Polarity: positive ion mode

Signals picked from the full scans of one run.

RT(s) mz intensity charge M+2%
377 399.214 8.1e0 - -
378 114.974 1.3e1 - -
378 209.161 9.1e0 - -
378 257.237 8.1e0 - -
378 117.962 3.2e0 - -
378 437.291 2.0e0 - -
379 111.983 2.1e1 - -
379 139.988 1.4e1 - -
379 481.321 1.3e1 - -
379 159.964 1.2e1 - -
379 140.993 5.9e0 - -
380 241.890 1.3e1 - -
380 613.177 1.1e1 - -
380 1048.292 6.1e0 - -
381 149.957 9.1e0 - -
382 171.999 1.2e1 - -
382 112.957 1.5e1 - -
382 100.512 1.4e1 - -
383 798.293 1.5e1 - -
383 114.978 1.1e1 - -
383 182.980 1.3e1 - -
384 778.230 3.1e1 1 -
384 111.989 1.8e1 - -
385 102.086 5.1e0 - -
385 112.517 4.1e0 - -
385 149.953 7.1e0 - -
386 141.966 3.9e1 - -
386 115.970 1.8e1 - -
386 556.156 9.0e0 - -
387 156.969 1.0e1 - -
388 419.102 3.0e1 - -
388 166.089 1.1e1 - -
388 126.964 9.1e0 - -
389 145.931 1.1e1 - -
389 112.018 2.8e1 - -
389 112.963 1.6e1 - -
389 100.508 1.5e1 - -
389 147.968 5.7e0 - -
390 158.006 1.9e1 - -
390 116.966 3.0e0 - -
